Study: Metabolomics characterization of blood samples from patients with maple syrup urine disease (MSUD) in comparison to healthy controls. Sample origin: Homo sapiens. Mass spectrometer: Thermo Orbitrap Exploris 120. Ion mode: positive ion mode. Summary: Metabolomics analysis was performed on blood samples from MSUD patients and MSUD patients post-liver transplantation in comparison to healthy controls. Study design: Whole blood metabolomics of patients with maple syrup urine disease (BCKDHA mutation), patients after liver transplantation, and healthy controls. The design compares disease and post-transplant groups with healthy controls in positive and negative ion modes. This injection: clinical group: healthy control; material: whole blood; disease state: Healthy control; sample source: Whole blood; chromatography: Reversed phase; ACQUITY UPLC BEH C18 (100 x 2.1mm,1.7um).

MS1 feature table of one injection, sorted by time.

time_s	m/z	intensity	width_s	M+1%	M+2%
232	714.727	1.2e6	12	-	-
232	952.856	5.5e5	7	-	-
232	301.976	2.6e5	17	32	-
233	136.062	1.8e5	40	-	-
233	779.884	5.7e5	11	-	-
233	343.450	1.8e5	28	-	-
234	110.522	2.1e5	5	-	-
234	488.999	1.9e5	25	-	-
234	112.520	2.1e5	2	-	-
235	175.511	2.2e5	13	-	-
235	145.035	1.6e5	42	-	-
235	202.078	1.5e6	3	-	-
235	257.443	1.8e5	15	-	-
238	91.028	2.9e5	5	-	-
238	178.009	2.7e5	20	-	-
239	261.491	2.4e5	17	-	-
239	202.078	1.5e6	3	-	-
240	199.988	3.6e5	33	-	-
241	81.521	1.6e6	2	-	-
242	99.531	1.1e6	5	-	-
243	202.078	1.5e6	4	-	-
245	99.531	1.2e6	14	-	-
246	355.011	1.6e5	39	-	-
249	91.028	3.2e5	32	-	-
249	360.905	3.1e5	46	-	-
250	428.037	3.6e5	38	-	-
251	99.512	1.7e6	2	-	-
252	98.512	1.7e6	4	-	-
252	102.034	1.6e6	3	-	-
253	112.018	5.5e5	2	-	-
254	81.521	1.4e6	4	-	-
255	111.020	1.4e6	1	-	-
255	102.034	1.3e6	1	-	-
255	99.512	1.8e6	2	-	-
255	98.512	1.5e6	1	-	-
255	202.078	1.5e6	1	-	-
255	118.086	6.1e5	1	-	-
256	111.020	1.3e6	18	-	-
257	98.512	1.5e6	1	-	-
257	202.078	1.5e6	1	-	-
257	81.521	1.3e6	11	-	-
257	118.086	6.9e5	41	-	-
258	98.512	1.5e6	12	-	-
258	94.045	5.1e5	11	-	-
258	202.078	1.5e6	2	-	-
260	289.966	3.2e5	60	-	-
263	82.537	1.5e6	1	-	-
265	82.537	1.4e6	2	-	-
265	79.018	1.3e6	17	-	-
266	202.078	1.5e6	19	-	-
267	81.521	1.1e6	6	-	-
268	82.537	1.4e6	11	-	-
269	79.018	1.5e6	3	-	-
271	79.018	1.5e6	2	-	-
271	100.011	7.4e5	31	-	-
273	79.018	1.6e6	2	-	-
274	79.018	1.6e6	2	-	-
276	91.028	2.4e5	5	-	-
277	79.018	1.7e6	2	-	-
279	70.013	7.6e5	25	-	-
280	202.078	1.4e6	2	-	-
280	91.028	2.4e5	18	-	-
281	202.078	1.5e6	1	-	-
281	82.537	1.3e6	6	-	-
282	202.078	1.4e6	3	-	-
285	202.078	1.4e6	2	-	-
287	99.512	1.7e6	3	-	-
288	202.078	1.5e6	8	-	-
289	99.512	1.7e6	3	-	-
289	82.537	1.2e6	11	-	-
290	84.081	6.5e5	35	-	-
292	88.023	5.6e5	30	-	-
292	87.081	6.5e5	20	-	-
293	99.512	1.6e6	2	-	-
296	202.078	1.4e6	4	-	-
